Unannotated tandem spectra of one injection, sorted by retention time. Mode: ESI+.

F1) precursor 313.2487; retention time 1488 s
[215.023]=84.5 / [260.117]=100.0 / [295.176]=27.5

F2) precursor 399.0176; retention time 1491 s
[216.929]=9.7 / [234.992]=34.1 / [245.929]=13.7 / [255.086]=15.0 / [255.285]=11.0 / [256.273]=15.4 / [256.793]=13.4 / [262.963]=12.2 / [264.055]=10.6 / [281.048]=16.7 / [282.148]=29.5 / [284.979]=100.0 / [289.023]=12.3 / [299.110]=37.9 / [313.143]=21.3 / [319.930]=14.6 / [321.108]=17.1 / [331.197]=10.1 / [333.086]=17.1 / [339.273]=20.5 / [341.086]=17.3 / [345.238]=80.9 / [346.255]=23.1 / [349.091]=18.1 / [349.285]=13.9 / [353.183]=78.2 / [353.360]=22.6 / [354.117]=14.5 / [363.243]=10.7 / [370.066]=11.6 / [378.153]=38.0 / [380.137]=77.1 / [380.395]=10.2 / [381.126]=93.3 / [381.318]=20.8 / [384.148]=13.9

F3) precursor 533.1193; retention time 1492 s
[479.345]=14.6 / [497.354]=48.0 / [515.365]=100.0

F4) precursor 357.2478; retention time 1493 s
[201.051]=6.1 / [216.060]=3.7 / [220.023]=13.6 / [251.117]=17.4 / [284.274]=16.7 / [288.179]=15.9 / [295.255]=14.6 / [296.053]=13.1 / [301.146]=4.1 / [313.169]=100.0 / [318.210]=13.4 / [320.211]=6.3 / [328.962]=8.4 / [329.275]=13.0 / [331.335]=24.3 / [333.147]=4.8 / [338.117]=16.5 / [339.033]=6.7 / [345.071]=36.2

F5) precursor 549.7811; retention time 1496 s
[495.418]=100.0 / [496.422]=30.2 / [513.373]=52.4 / [514.388]=21.2 / [531.419]=28.8 / [532.384]=3.8

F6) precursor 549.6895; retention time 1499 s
[319.223]=3.5 / [439.392]=3.3 / [495.396]=100.0 / [496.396]=50.7 / [496.604]=5.5 / [513.384]=63.4 / [514.429]=17.2 / [531.398]=27.2 / [532.415]=6.9

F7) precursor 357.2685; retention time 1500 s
[217.117]=22.3 / [234.960]=12.1 / [296.898]=12.5 / [297.162]=4.0 / [311.183]=22.9 / [313.153]=100.0 / [339.367]=27.9

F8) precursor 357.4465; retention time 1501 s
[218.961]=29.2 / [220.273]=19.0 / [231.116]=12.9 / [283.991]=9.1 / [285.044]=52.5 / [286.961]=30.4 / [293.056]=3.1 / [310.956]=15.3 / [311.156]=4.4 / [313.170]=83.3 / [320.273]=12.0 / [324.992]=23.8 / [338.178]=15.3 / [339.181]=100.0 / [340.185]=9.8

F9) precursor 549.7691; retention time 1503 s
[337.234]=5.9 / [495.413]=100.0 / [496.393]=25.5 / [513.394]=54.0 / [514.387]=18.6 / [531.401]=39.9 / [532.358]=11.8

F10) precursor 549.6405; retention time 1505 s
[318.177]=3.1 / [335.055]=6.7 / [337.224]=5.0 / [495.398]=100.0 / [495.587]=9.0 / [496.405]=34.2 / [513.385]=77.8 / [513.959]=4.6 / [514.372]=17.6 / [531.396]=78.4 / [532.350]=32.4

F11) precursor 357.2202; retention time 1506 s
[202.086]=11.1 / [205.028]=14.2 / [213.118]=6.1 / [215.117]=7.2 / [223.958]=33.1 / [224.156]=7.0 / [226.148]=16.8 / [227.992]=30.0 / [232.100]=10.6 / [235.117]=15.4 / [239.084]=4.1 / [240.211]=8.3 / [240.991]=5.4 / [242.867]=24.8 / [256.242]=14.1 / [263.054]=10.3 / [264.086]=9.2 / [273.053]=7.8 / [274.241]=13.4 / [279.182]=7.2 / [284.179]=8.8 / [287.117]=13.7 / [294.273]=8.2 / [296.214]=3.4 / [297.086]=13.1 / [311.085]=6.8 / [312.270]=3.5 / [313.181]=31.5 / [314.086]=15.9 / [320.239]=8.9 / [321.152]=39.5 / [328.242]=4.3 / [338.196]=100.0 / [339.234]=60.7 / [340.179]=7.9 / [342.211]=11.1

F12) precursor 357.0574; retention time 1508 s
[204.996]=11.0 / [206.054]=11.3 / [212.929]=20.3 / [215.117]=11.6 / [228.112]=19.6 / [238.023]=14.1 / [239.179]=21.6 / [242.049]=71.6 / [255.033]=20.2 / [267.960]=13.2 / [269.211]=12.8 / [271.054]=11.9 / [275.211]=19.4 / [287.117]=15.8 / [294.054]=20.6 / [296.023]=52.4 / [297.078]=29.8 / [313.070]=30.9 / [314.085]=20.4 / [315.068]=33.4 / [320.292]=37.4 / [321.199]=48.9 / [324.060]=26.0 / [325.023]=20.7 / [338.128]=100.0 / [340.930]=14.8 / [343.055]=36.8

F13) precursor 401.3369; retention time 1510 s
[219.117]=4.8 / [224.148]=7.1 / [224.961]=5.8 / [226.867]=4.4 / [233.117]=9.3 / [257.064]=53.0 / [258.060]=18.8 / [260.993]=3.2 / [270.867]=3.3 / [271.994]=5.4 / [281.148]=5.8 / [284.055]=3.8 / [286.245]=24.2 / [289.072]=18.1 / [295.306]=7.8 / [313.156]=100.0 / [313.389]=3.9 / [314.169]=11.1 / [324.742]=3.7 / [326.085]=4.8 / [343.181]=4.4 / [354.179]=5.1 / [355.929]=3.3 / [362.304]=6.9 / [365.305]=4.1 / [368.110]=3.2 / [369.111]=5.1 / [369.804]=3.2 / [374.118]=5.2 / [381.117]=4.7 / [382.387]=14.0 / [383.218]=21.2 / [384.180]=9.3 / [384.867]=4.3 / [386.025]=3.5 / [398.273]=3.0

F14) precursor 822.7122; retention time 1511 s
[269.117]=21.1 / [346.086]=18.6 / [359.086]=19.5 / [423.274]=16.0 / [443.148]=25.9 / [444.155]=40.8 / [459.273]=33.1 / [464.212]=16.7 / [485.215]=19.4 / [525.367]=25.2 / [526.131]=26.9 / [534.023]=17.4 / [546.118]=27.8 / [559.086]=16.9 / [568.243]=17.9 / [574.556]=17.1 / [588.346]=37.5 / [591.338]=19.6 / [625.273]=18.7 / [628.309]=17.4 / [646.218]=25.5 / [661.199]=16.6 / [666.024]=42.5 / [693.426]=30.7 / [694.586]=15.3 / [703.056]=19.3 / [707.304]=35.3 / [709.680]=21.5 / [737.124]=27.0 / [747.449]=17.0 / [748.208]=16.4 / [786.217]=62.9 / [788.931]=30.1 / [803.711]=15.5 / [804.488]=100.0 / [805.399]=24.4

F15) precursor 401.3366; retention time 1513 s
[204.961]=7.7 / [257.071]=72.4 / [258.112]=26.4 / [286.197]=32.7 / [290.242]=30.7 / [313.116]=100.0 / [313.274]=23.5 / [314.164]=28.4 / [341.223]=11.9 / [382.244]=12.0 / [382.962]=9.6

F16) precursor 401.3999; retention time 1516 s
[200.992]=4.4 / [257.100]=68.3 / [279.148]=10.7 / [291.146]=21.8 / [313.121]=100.0 / [314.140]=20.8 / [340.274]=7.6 / [370.305]=4.6 / [384.204]=5.4 / [392.242]=9.7

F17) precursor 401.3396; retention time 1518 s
[201.087]=5.0 / [213.241]=11.4 / [239.116]=6.2 / [257.104]=46.7 / [258.023]=6.0 / [273.211]=11.8 / [286.117]=4.9 / [289.148]=7.3 / [291.157]=12.8 / [313.124]=100.0 / [313.938]=9.3 / [314.285]=5.8 / [315.148]=7.6 / [339.335]=8.2 / [341.244]=27.0 / [357.989]=3.1 / [358.215]=9.1 / [365.117]=7.8 / [374.023]=6.4 / [383.286]=17.1 / [384.280]=6.1

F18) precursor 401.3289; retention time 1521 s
[218.929]=3.5 / [231.085]=3.9 / [250.117]=16.0 / [256.086]=9.8 / [257.046]=56.3 / [257.241]=9.0 / [258.086]=5.6 / [266.062]=12.4 / [269.022]=5.5 / [277.710]=6.2 / [286.202]=32.3 / [310.211]=16.8 / [313.161]=100.0 / [314.250]=4.1 / [322.180]=5.5 / [322.963]=5.3 / [325.023]=7.3 / [339.211]=8.7 / [341.273]=6.7 / [341.929]=10.1 / [343.210]=9.3 / [344.116]=4.8 / [345.273]=14.2 / [353.242]=7.4 / [355.148]=4.9 / [358.305]=3.0 / [365.227]=15.5 / [367.180]=3.7 / [373.072]=14.4 / [382.399]=15.5 / [383.171]=46.4 / [384.142]=6.9 / [392.709]=26.7

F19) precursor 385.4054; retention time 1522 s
[201.158]=10.3 / [211.108]=13.7 / [213.129]=21.8 / [215.163]=10.2 / [225.138]=16.7 / [227.144]=32.5 / [229.140]=11.5 / [231.055]=8.1 / [237.103]=8.0 / [239.113]=10.6 / [241.099]=22.0 / [243.106]=7.5 / [249.130]=11.8 / [251.112]=7.5 / [253.127]=9.0 / [257.148]=20.2 / [261.130]=7.5 / [263.244]=6.9 / [265.113]=8.5 / [267.070]=9.5 / [275.091]=22.4 / [281.190]=55.5 / [283.198]=30.8 / [289.173]=12.3 / [307.232]=100.0 / [308.261]=8.0 / [319.235]=9.9 / [325.253]=53.9 / [326.255]=10.9 / [335.197]=19.3 / [343.203]=12.0 / [347.227]=7.9 / [349.278]=9.4 / [353.266]=10.7 / [367.289]=41.0 / [371.211]=9.2

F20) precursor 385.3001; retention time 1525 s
[203.109]=12.4 / [225.179]=14.0 / [227.146]=25.4 / [229.180]=12.9 / [237.134]=10.8 / [238.148]=6.8 / [239.032]=11.9 / [241.144]=11.7 / [246.055]=6.9 / [253.192]=13.2 / [255.088]=7.6 / [261.173]=8.7 / [266.023]=8.4 / [271.180]=9.4 / [277.131]=11.8 / [279.179]=13.9 / [280.086]=14.5 / [281.186]=29.0 / [283.256]=13.5 / [284.242]=8.5 / [285.179]=12.7 / [297.180]=13.2 / [303.180]=7.9 / [305.239]=10.0 / [306.283]=14.6 / [307.184]=37.6 / [317.186]=12.3 / [323.275]=16.4 / [325.207]=55.2 / [335.179]=8.5 / [339.115]=15.4 / [341.148]=7.3 / [349.192]=9.2 / [367.271]=100.0 / [367.379]=7.7 / [369.275]=11.4

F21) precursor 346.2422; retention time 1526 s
[250.025]=100.0 / [251.073]=11.4 / [282.085]=21.4 / [283.042]=3.3 / [314.016]=4.5

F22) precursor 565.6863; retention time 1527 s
[455.327]=5.0 / [511.413]=100.0 / [512.382]=42.9 / [529.407]=53.9 / [530.372]=21.2 / [547.380]=40.3 / [548.422]=6.4

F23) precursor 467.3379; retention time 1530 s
[211.086]=12.2 / [232.023]=7.5 / [251.211]=7.8 / [261.055]=6.6 / [262.145]=15.3 / [264.179]=12.2 / [265.181]=11.7 / [271.087]=8.2 / [281.030]=22.3 / [286.054]=8.3 / [290.148]=6.5 / [293.242]=7.6 / [304.194]=7.3 / [308.000]=23.9 / [309.150]=100.0 / [310.193]=13.9 / [330.055]=8.0 / [345.031]=7.0 / [360.242]=6.5 / [367.177]=13.3 / [378.229]=28.6 / [392.171]=19.9 / [393.230]=13.8 / [401.211]=9.2 / [408.308]=12.5 / [415.180]=10.0 / [420.318]=70.9 / [421.267]=37.1 / [426.181]=17.2 / [429.149]=9.2 / [431.152]=10.0 / [435.134]=9.6 / [449.188]=42.7 / [449.478]=7.0 / [450.243]=11.7 / [451.992]=6.4

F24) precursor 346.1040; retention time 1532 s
[250.047]=100.0 / [251.070]=20.8 / [266.094]=3.8 / [282.095]=22.7

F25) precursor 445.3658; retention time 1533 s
[229.094]=25.9 / [234.987]=80.8 / [248.988]=81.7 / [249.982]=25.7 / [259.025]=23.0 / [263.004]=59.0 / [265.055]=17.4 / [273.134]=14.3 / [274.054]=14.7 / [276.117]=12.6 / [279.898]=16.5 / [298.167]=30.0 / [305.094]=29.4 / [305.288]=12.9 / [308.086]=28.0 / [324.255]=20.9 / [329.186]=22.1 / [331.086]=13.9 / [334.024]=14.1 / [345.179]=12.6 / [358.148]=18.5 / [360.105]=15.6 / [369.303]=18.2 / [374.081]=14.4 / [387.117]=17.5 / [391.338]=14.9 / [399.112]=15.8 / [403.243]=17.6 / [409.269]=20.3 / [414.242]=15.9 / [420.185]=33.3 / [427.138]=100.0 / [428.361]=63.6 / [430.210]=13.7 / [435.774]=34.3 / [436.180]=36.2

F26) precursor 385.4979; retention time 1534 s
[201.172]=9.5 / [209.112]=6.5 / [211.102]=11.0 / [213.129]=20.7 / [215.116]=11.2 / [223.146]=10.3 / [225.099]=17.8 / [227.137]=35.5 / [229.115]=10.0 / [237.123]=13.5 / [239.112]=19.6 / [241.158]=7.8 / [243.111]=8.3 / [253.130]=23.6 / [254.174]=10.0 / [275.182]=11.6 / [277.126]=5.8 / [281.209]=36.0 / [283.193]=38.1 / [285.109]=7.9 / [289.150]=10.4 / [291.201]=7.9 / [293.217]=7.6 / [297.185]=12.3 / [303.196]=8.3 / [305.213]=7.7 / [307.219]=100.0 / [317.198]=14.5 / [323.268]=16.9 / [325.187]=51.4 / [325.366]=5.4 / [326.287]=7.0 / [335.196]=36.4 / [349.246]=16.0 / [353.276]=9.2 / [367.253]=44.2

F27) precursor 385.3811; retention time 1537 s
[209.142]=5.9 / [211.172]=11.8 / [213.118]=20.7 / [214.032]=5.4 / [215.173]=11.7 / [225.116]=18.0 / [227.137]=11.0 / [235.136]=14.4 / [239.118]=13.6 / [241.111]=9.7 / [243.124]=7.7 / [253.161]=11.5 / [254.146]=8.2 / [255.159]=21.3 / [257.177]=10.5 / [265.152]=6.0 / [267.215]=5.5 / [279.178]=5.5 / [281.209]=16.0 / [283.256]=22.3 / [289.161]=9.6 / [293.153]=9.3 / [297.167]=12.8 / [303.167]=10.1 / [307.206]=100.0 / [308.168]=14.8 / [319.321]=7.4 / [323.263]=20.6 / [325.262]=36.4 / [335.181]=22.7 / [336.224]=8.1 / [343.366]=5.7 / [349.300]=26.6 / [353.254]=6.5 / [367.243]=24.6 / [368.380]=7.4

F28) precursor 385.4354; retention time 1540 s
[201.090]=22.4 / [211.006]=14.4 / [213.032]=27.3 / [215.111]=14.2 / [217.104]=9.0 / [223.142]=13.5 / [225.129]=25.2 / [227.170]=33.8 / [237.129]=23.2 / [239.161]=27.7 / [241.125]=15.4 / [250.144]=15.4 / [251.232]=11.4 / [253.085]=25.6 / [254.092]=15.8 / [255.113]=18.4 / [257.118]=32.7 / [279.184]=13.9 / [281.254]=76.0 / [283.187]=62.0 / [293.131]=11.4 / [305.157]=10.7 / [307.200]=100.0 / [308.187]=33.9 / [311.279]=11.5 / [317.128]=28.6 / [322.211]=9.4 / [323.229]=13.6 / [325.256]=79.8 / [326.023]=10.1 / [335.159]=43.9 / [336.170]=12.3 / [349.283]=26.1 / [353.301]=17.5 / [367.211]=49.0 / [368.243]=9.4

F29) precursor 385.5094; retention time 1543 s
[201.146]=11.2 / [205.062]=18.8 / [213.124]=8.8 / [215.091]=19.9 / [223.043]=10.9 / [225.157]=7.1 / [227.170]=32.6 / [228.117]=8.2 / [229.136]=43.7 / [235.079]=7.0 / [239.110]=19.5 / [241.193]=12.0 / [243.156]=15.6 / [249.033]=6.3 / [253.170]=27.4 / [255.210]=10.5 / [257.182]=7.6 / [267.244]=9.2 / [275.119]=18.3 / [277.114]=13.7 / [279.107]=7.8 / [281.222]=50.5 / [283.225]=41.8 / [297.121]=6.5 / [303.125]=16.7 / [307.168]=100.0 / [308.222]=20.4 / [317.162]=31.6 / [323.177]=20.7 / [325.275]=26.4 / [335.211]=38.6 / [343.211]=7.9 / [349.276]=9.5 / [353.142]=14.2 / [367.246]=58.5 / [368.248]=14.9

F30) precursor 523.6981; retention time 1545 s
[337.224]=6.8 / [469.340]=100.0 / [470.366]=30.6 / [487.337]=35.7 / [488.339]=15.4 / [505.351]=33.2 / [506.345]=7.6

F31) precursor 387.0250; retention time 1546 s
[204.983]=20.8 / [216.019]=3.5 / [249.011]=100.0 / [256.205]=5.6 / [263.042]=20.9 / [269.258]=3.8 / [278.179]=7.8 / [282.158]=6.9 / [284.238]=16.5 / [307.962]=4.9 / [308.228]=5.7 / [309.232]=4.3 / [312.336]=4.4 / [326.261]=5.5 / [331.023]=3.4 / [358.148]=3.4 / [368.242]=8.6 / [369.146]=4.8

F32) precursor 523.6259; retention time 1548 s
[337.254]=3.5 / [469.359]=100.0 / [470.340]=16.5 / [487.329]=34.0 / [488.324]=12.0 / [505.357]=23.7 / [506.365]=5.2

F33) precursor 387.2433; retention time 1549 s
[209.055]=3.5 / [217.111]=4.0 / [228.060]=3.2 / [248.998]=75.9 / [263.035]=100.0 / [268.284]=3.4 / [269.993]=3.5 / [282.187]=4.6 / [284.130]=4.9 / [294.184]=4.9 / [317.023]=4.8 / [333.148]=6.3 / [355.117]=4.4 / [359.180]=4.1 / [368.274]=4.4 / [369.218]=5.2 / [378.682]=3.8

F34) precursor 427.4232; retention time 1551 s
[240.883]=3.3 / [245.005]=26.5 / [252.982]=3.2 / [256.156]=5.4 / [259.035]=13.0 / [263.049]=16.3 / [266.995]=11.3 / [270.965]=35.6 / [271.905]=3.9 / [284.988]=100.0 / [286.034]=19.7 / [343.180]=3.1 / [409.116]=21.7 / [410.114]=11.2

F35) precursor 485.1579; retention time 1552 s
[203.071]=5.3 / [233.170]=4.3 / [238.928]=8.6 / [251.124]=26.6 / [256.977]=72.7 / [258.016]=5.5 / [269.128]=5.2 / [271.000]=11.9 / [285.066]=4.7 / [331.122]=100.0 / [332.133]=11.2 / [335.160]=3.2 / [349.069]=10.5 / [357.032]=5.3 / [426.274]=4.4 / [449.095]=17.7 / [449.275]=4.2 / [467.151]=45.6 / [468.232]=3.0 / [481.555]=3.0

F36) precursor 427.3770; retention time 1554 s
[204.958]=4.6 / [238.930]=5.1 / [244.968]=40.2 / [257.008]=42.5 / [257.965]=4.3 / [259.084]=7.2 / [263.046]=7.0 / [263.975]=3.1 / [266.962]=7.9 / [271.021]=9.6 / [273.013]=12.2 / [285.009]=100.0 / [285.944]=7.4 / [302.986]=3.5 / [408.323]=3.4 / [409.143]=31.4 / [410.084]=4.0 / [417.430]=3.0

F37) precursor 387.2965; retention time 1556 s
[234.996]=26.8 / [248.937]=6.2 / [263.025]=100.0 / [271.148]=3.5 / [282.179]=3.2 / [287.130]=6.0 / [350.274]=4.2 / [351.163]=3.1

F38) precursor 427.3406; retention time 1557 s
[205.026]=3.9 / [245.029]=10.3 / [256.957]=68.3 / [257.953]=5.2 / [263.019]=4.4 / [267.035]=5.1 / [271.022]=5.9 / [273.078]=18.5 / [285.022]=100.0 / [286.038]=5.2 / [383.094]=3.8 / [409.140]=29.4 / [410.175]=10.4

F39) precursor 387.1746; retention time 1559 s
[220.005]=9.4 / [235.001]=66.0 / [249.093]=6.8 / [256.172]=8.4 / [263.025]=100.0 / [282.086]=6.5 / [331.103]=3.5 / [332.336]=4.0 / [368.332]=5.5 / [369.247]=10.6 / [370.211]=5.2 / [373.091]=5.2 / [378.711]=8.6

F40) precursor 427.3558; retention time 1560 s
[238.995]=12.7 / [244.965]=10.0 / [245.169]=4.2 / [256.979]=100.0 / [258.035]=4.2 / [266.999]=7.5 / [273.036]=32.1 / [284.985]=56.9 / [286.010]=7.6 / [291.036]=6.7 / [317.179]=3.2 / [391.230]=6.5 / [398.202]=5.3 / [409.109]=27.9 / [410.150]=3.6 / [418.680]=3.9

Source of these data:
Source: Salinispora
Instrument: amaZon X
Preparation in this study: Crude extracts of Salinispora cultures analysed by LC-MS/MS in positive mode on an amaZon X ion-trap instrument.
Sample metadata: material: crude extract of culture; method: positive mode, amaZon X ion trap
Title: Salinispora species from Brazil
Keywords: Salinispora, saliniketal
